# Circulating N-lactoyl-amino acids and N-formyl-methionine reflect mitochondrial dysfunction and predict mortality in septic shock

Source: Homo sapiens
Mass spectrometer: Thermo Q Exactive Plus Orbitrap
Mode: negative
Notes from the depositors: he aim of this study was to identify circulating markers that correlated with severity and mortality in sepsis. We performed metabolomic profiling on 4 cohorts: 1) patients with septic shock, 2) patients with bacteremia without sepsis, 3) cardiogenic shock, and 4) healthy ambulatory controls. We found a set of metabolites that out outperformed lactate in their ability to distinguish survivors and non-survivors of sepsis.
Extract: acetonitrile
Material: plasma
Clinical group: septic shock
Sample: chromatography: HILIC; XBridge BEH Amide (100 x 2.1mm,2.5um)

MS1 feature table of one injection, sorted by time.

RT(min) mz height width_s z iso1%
5.80 127.997 5.6e5 6 - -
5.80 836.976 4.8e5 6 - -
5.80 746.986 4.6e5 8 - -
5.80 70.340 4.4e5 3 - -
5.80 308.098 3.7e5 5 - -
5.80 106.986 3.2e5 7 - -
5.80 828.990 2.4e5 5 - -
5.80 79.451 2.3e5 6 - -
5.80 118.969 2.2e5 14 - -
5.80 498.056 2.1e5 7 - -
5.82 672.971 6.8e5 8 - -
5.82 140.108 5.9e5 22 - -
5.82 754.973 5.8e5 7 - -
5.82 116.972 5.7e5 17 - -
5.82 141.934 5.5e5 13 - -
5.82 174.037 1.9e5 7 - -
5.82 265.017 1.6e5 6 - -
5.82 108.007 1.1e5 6 - -
5.84 373.010 1.2e6 28 - -
5.84 370.011 1.2e6 28 1 18
5.84 82.003 1.1e6 21 - -
5.84 455.014 7.7e5 26 - -
5.84 961.047 5.9e5 14 1 35
5.84 985.007 4.7e5 14 - -
5.84 76.257 3.8e5 28 - -
5.84 537.017 3.8e5 25 - -
5.84 97.027 3.1e5 17 - -
5.84 918.979 2.9e5 7 - -
5.84 698.500 2.5e5 7 - -
5.84 73.002 1.8e5 24 - -
5.84 850.024 1.6e5 8 - -
5.86 401.130 1.4e6 5 - -
5.86 903.006 1.0e6 14 - -
5.86 862.004 3.8e5 14 - -
5.86 727.020 3.6e5 9 - -
5.86 390.034 3.3e5 26 - -
5.86 472.037 3.0e5 14 - -
5.86 838.041 2.5e5 6 - -
5.86 619.020 2.3e5 18 - -
5.86 335.034 2.2e5 21 - -
5.86 412.992 1.3e5 8 - -
5.87 879.044 1.0e6 15 1 31
5.87 253.031 2.3e5 28 - -
5.87 304.964 1.8e5 16 - -
5.89 553.037 1.4e6 15 1 17
5.89 495.056 1.2e6 6 - -
5.89 801.086 1.2e6 6 - -
5.89 577.059 9.5e5 6 - -
5.89 477.119 8.0e5 3 - -
5.89 146.059 4.1e5 5 - -
5.89 571.051 3.9e5 5 - -
5.89 489.048 3.6e5 5 - -
5.89 125.036 3.1e5 5 - -
5.89 305.200 3.0e5 11 - -
5.89 305.052 3.0e5 18 - -
5.89 653.054 2.6e5 5 - -
5.89 223.038 2.4e5 25 - -
5.89 126.905 2.4e5 31 - -
5.89 891.026 2.1e5 6 - -
5.89 659.001 1.8e5 16 - -
5.89 387.279 1.6e5 11 - -
5.89 712.001 1.6e5 5 - -
5.91 210.050 9.3e5 6 - -
5.91 743.045 6.9e5 5 - -
5.91 661.042 6.4e5 6 - -
5.91 305.000 4.1e5 25 - -
5.91 579.038 4.0e5 5 - -
5.91 144.024 3.6e5 29 - -
5.91 223.130 3.3e5 28 - -
5.91 883.088 3.1e5 5 - -
5.91 228.062 2.8e5 7 - -
5.91 386.771 1.6e5 8 - -
5.93 318.068 8.8e5 11 - -
5.93 258.047 6.3e5 13 - -
5.93 422.054 4.2e5 11 - -
5.93 482.075 3.6e5 5 - -
5.93 113.993 3.0e5 29 - -
5.93 155.033 3.0e5 29 - -
5.93 226.027 2.1e5 18 - -
5.93 96.009 1.9e5 50 - -
5.93 417.037 1.3e5 14 - -
5.95 125.005 8.3e5 30 - -
5.95 400.071 4.5e5 6 - -
5.95 176.044 3.8e5 10 - -
5.95 223.005 3.4e5 16 - -
5.95 511.028 1.9e5 8 - -
5.95 150.056 1.7e5 9 - -
5.97 268.042 1.1e6 7 - -
5.97 435.057 8.4e5 7 - -
5.97 517.061 5.0e5 7 - -
5.97 514.050 4.6e5 6 - -
5.97 599.064 3.3e5 5 - -
5.97 208.020 2.3e5 10 - -
5.97 272.086 2.0e5 5 - -
5.97 126.017 1.8e5 14 - -
5.99 350.045 1.2e6 7 - -
5.99 377.055 1.2e6 7 - -
5.99 141.006 1.1e6 18 - -
5.99 271.052 1.0e6 7 - -
5.99 353.054 9.4e5 7 - -
5.99 432.047 7.6e5 7 - -
5.99 459.059 5.4e5 7 - -
5.99 147.030 4.8e5 6 - -
5.99 616.497 2.6e5 14 - -
5.99 126.006 2.2e5 9 - -
5.99 72.009 1.1e5 6 - -
6.01 295.052 1.1e6 7 - -
6.01 113.036 4.6e5 9 - -
6.01 541.061 3.8e5 7 - -
6.01 114.020 3.4e5 7 - -
6.01 304.844 3.3e5 10 - -
6.01 222.908 3.0e5 17 - -
6.01 235.031 2.5e5 6 - -
6.01 211.030 2.0e5 7 - -
6.01 95.025 1.7e5 13 - -
6.01 374.014 1.7e5 20 - -
6.03 100.010 3.6e5 32 - -
6.03 423.112 2.8e5 8 - -
6.03 236.015 1.6e5 6 - -
6.03 781.004 1.1e5 11 - -
6.05 237.049 1.0e6 5 - -
6.05 357.042 4.6e5 5 - -
6.05 439.045 1.9e5 5 - -
6.07 113.024 3.1e5 8 - -
6.07 328.000 1.8e5 13 - -
6.07 71.014 1.5e5 25 - -
6.07 94.981 1.1e5 5 - -
6.08 119.035 7.5e5 22 - -
6.08 179.038 6.6e5 14 - -
6.08 141.935 4.2e5 25 - -
6.08 215.010 1.3e5 6 - -
6.08 101.011 1.2e5 22 - -
6.10 250.081 9.7e5 6 - -
6.10 341.109 9.1e5 10 - -
6.10 168.078 9.1e5 5 - -
6.10 420.098 8.4e5 6 - -
6.10 250.031 6.6e5 5 - -
6.10 168.028 5.2e5 5 - -
6.10 502.101 5.1e5 7 - -
6.10 584.104 3.0e5 5 - -
6.10 154.012 2.4e5 6 - -
6.10 280.979 1.2e5 9 - -
6.12 680.957 6.7e5 15 - -
6.12 81.991 4.0e5 23 - -
6.12 575.495 3.2e5 10 - -
6.12 183.014 2.6e5 30 - -
6.12 305.057 1.8e5 10 - -
6.14 209.004 7.8e5 29 - -
6.14 844.964 7.6e5 13 - -
6.14 70.340 6.4e5 6 - -
6.14 779.999 5.7e5 7 - -
6.14 616.497 4.0e5 7 - -
6.14 606.971 3.6e5 9 - -
6.14 803.962 3.3e5 8 - -
6.14 710.480 3.2e5 8 - -
6.14 721.959 3.1e5 12 - -
6.14 688.973 3.1e5 11 - -
6.14 860.995 3.1e5 9 - -
6.14 862.002 3.0e5 6 - -
6.14 669.479 3.0e5 13 - -
6.14 885.964 2.7e5 10 - -
6.14 587.476 2.7e5 7 - -
6.14 553.988 2.7e5 14 - -
6.14 236.999 2.6e5 8 - -
6.14 639.956 2.4e5 13 - -
6.14 802.953 2.4e5 15 - -
6.14 966.959 2.1e5 8 - -
6.14 371.014 2.1e5 7 - -
6.16 591.025 1.4e6 9 1 15
6.16 903.006 1.2e6 7 - -
6.16 615.995 1.1e6 8 - -
6.16 82.003 1.1e6 9 - -
6.16 140.999 1.0e6 28 - -
6.16 223.031 1.0e6 29 - -
6.16 141.028 9.3e5 14 - -
6.16 387.052 9.0e5 28 - -
6.16 709.979 8.8e5 7 - -
6.16 452.014 8.2e5 7 - -
6.16 532.983 8.0e5 17 - -
6.16 961.047 7.8e5 5 - -
6.16 926.967 7.6e5 8 - -
6.16 696.989 6.5e5 24 - -
6.16 985.008 6.2e5 7 - -
6.16 127.997 6.0e5 24 - -
6.16 533.992 5.5e5 5 - -
6.16 778.992 5.3e5 13 - -
6.16 594.990 5.2e5 6 - -
6.16 647.972 4.3e5 17 - -
6.16 545.973 4.2e5 10 - -
6.16 534.017 3.8e5 7 - -
6.16 635.991 3.7e5 8 - -
6.16 657.498 3.7e5 7 - -
6.16 598.955 3.5e5 26 - -
6.16 79.451 3.4e5 6 - -
6.16 553.013 3.1e5 26 - -
6.16 386.993 2.8e5 7 - -
6.16 565.969 2.7e5 10 - -
6.16 96.759 2.6e5 25 - -
6.16 616.019 2.4e5 7 - -
6.16 673.029 2.0e5 5 - -
